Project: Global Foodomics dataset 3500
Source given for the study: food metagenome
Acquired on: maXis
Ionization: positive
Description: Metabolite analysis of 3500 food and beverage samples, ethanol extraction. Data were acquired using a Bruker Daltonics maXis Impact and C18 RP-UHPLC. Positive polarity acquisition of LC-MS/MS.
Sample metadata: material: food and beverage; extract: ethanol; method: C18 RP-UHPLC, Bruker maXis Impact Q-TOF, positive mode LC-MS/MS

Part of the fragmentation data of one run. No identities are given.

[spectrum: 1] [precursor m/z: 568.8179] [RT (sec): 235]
# m/e	height
127.0823	12.27
141.0969	26.27
147.1075	8.93
169.0916	23.44
186.1172	100.00
187.1205	11.10
198.1172	13.00
214.1115	13.29
226.1107	54.39
243.1261	12.65
244.1575	59.77
245.1611	7.98
339.1913	28.12
371.1793	8.44
462.2659	45.02
462.7671	26.42
468.2292	51.56
469.2322	14.47

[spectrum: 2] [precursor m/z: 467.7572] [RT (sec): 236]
# m/e	height
86.0933	10.46
119.0459	7.84
129.0610	5.09
136.0710	100.00
137.0745	10.24
147.0719	5.28
175.1135	14.56
240.0913	5.93
243.1253	4.02
249.1518	17.86
258.1010	11.49
271.1689	6.63
288.1907	4.11
371.1825	5.51
401.2749	6.71

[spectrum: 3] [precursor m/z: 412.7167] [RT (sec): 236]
# m/e	height
86.0943	33.20
96.0412	26.64
112.0831	21.42
120.0775	29.96
141.0980	16.35
144.0609	45.31
166.0805	54.25
175.1137	39.23
193.0550	15.11
253.1579	45.17
263.1328	14.98
279.1607	25.46
288.1934	98.93
305.1515	55.13
314.6660	32.67
315.1680	16.61
322.1768	100.00
323.1820	21.06

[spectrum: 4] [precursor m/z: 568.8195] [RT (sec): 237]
# m/e	height
127.0831	18.42
141.0976	22.85
147.1076	15.86
169.0894	14.22
186.1178	100.00
198.1176	16.66
214.1129	17.46
226.1106	58.59
226.1494	14.50
242.1373	9.11
243.1305	16.70
244.1576	62.55
245.1656	8.83
339.1916	32.20
462.2681	42.87
462.7687	20.90
468.2318	61.33
469.2318	14.90

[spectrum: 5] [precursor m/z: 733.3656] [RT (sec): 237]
# m/e	height
136.0707	9.45
198.1171	8.59
226.1107	31.08
242.1425	7.65
243.1264	8.00
244.1229	4.34
250.1109	4.28
260.1521	11.63
261.0800	4.12
278.1052	32.32
279.1078	5.29
340.1766	12.00
357.2024	100.00
358.2052	18.69
377.1686	5.52
456.2682	7.39
733.3635	4.67

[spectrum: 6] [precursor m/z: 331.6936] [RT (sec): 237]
# m/e	height
86.0941	57.37
110.0205	24.69
112.0837	28.56
113.1041	35.21
120.0773	46.09
141.0981	65.97
155.1133	32.62
166.0815	32.20
175.1142	64.99
183.1078	15.58
183.1318	20.57
185.0977	16.14
200.1339	21.00
253.1588	55.18
263.1322	18.62
288.1947	100.00
305.1521	60.50
322.1780	81.35

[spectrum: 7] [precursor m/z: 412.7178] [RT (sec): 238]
# m/e	height
86.0940	33.23
96.0413	30.30
112.0842	21.96
120.0767	25.85
141.0988	20.43
144.0617	41.94
166.0810	48.66
175.1147	42.02
178.0451	16.86
253.1580	51.51
263.1322	17.30
279.1622	17.74
288.1938	84.52
305.1513	54.83
314.6683	33.72
322.1783	100.00
323.1803	20.62
401.2765	19.45

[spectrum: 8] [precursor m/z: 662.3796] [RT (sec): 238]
# m/e	height
120.0769	9.17
141.0977	17.64
169.0923	30.10
199.1019	13.79
217.1272	6.24
227.0961	33.37
229.1114	9.56
245.1202	7.09
247.1216	6.45
316.1569	9.66
344.1719	100.00
345.1749	21.30
491.2358	14.07
515.3162	6.47
588.2863	5.06
659.3215	34.64
660.3246	20.87
662.3792	35.55

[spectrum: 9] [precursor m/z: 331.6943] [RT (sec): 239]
# m/e	height
70.0640	29.74
86.0946	51.07
110.0208	19.56
112.0833	20.18
113.1047	24.05
120.0776	62.99
141.0982	100.00
155.1138	26.00
166.0812	29.79
169.0935	31.86
175.1145	52.54
183.1083	19.97
183.1320	19.24
217.1283	18.37
253.1588	44.31
288.1954	82.47
305.1529	54.74
322.1796	64.36

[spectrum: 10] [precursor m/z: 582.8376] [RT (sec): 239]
# m/e	height
70.0641	14.21
86.0952	11.66
116.0673	96.48
129.0983	14.78
169.1283	22.81
173.1237	100.00
197.1239	14.38
201.1183	44.34
216.0935	24.26
226.1493	68.21
230.1079	27.66
325.2151	13.73
369.2401	10.27
398.1949	9.84
416.2043	13.09
438.2959	25.37
475.7744	12.08
535.3447	11.94

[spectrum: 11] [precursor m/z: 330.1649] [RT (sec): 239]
# m/e	height
70.0631	42.02
84.0429	18.81
86.0941	34.72
112.0837	16.49
120.0770	52.39
141.0981	100.00
155.1146	15.88
169.0927	48.22
175.1138	45.31
183.1082	22.74
217.1276	38.28
245.1219	20.56
253.1598	26.05
270.1534	19.93
288.1955	43.70
298.1476	32.06
305.1539	28.64
322.1781	38.92

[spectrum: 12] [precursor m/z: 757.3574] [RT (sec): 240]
# m/e	height
136.0720	44.02
159.0873	18.52
221.0859	13.01
230.1068	41.31
249.1527	51.66
261.1382	27.47
277.1474	54.54
315.1372	68.99
334.1671	100.00
335.1718	17.43
343.1898	15.17
414.2032	66.31
415.2058	12.36
469.2321	42.07
497.2270	24.83
527.2858	30.83
610.3081	13.09
757.3587	30.40
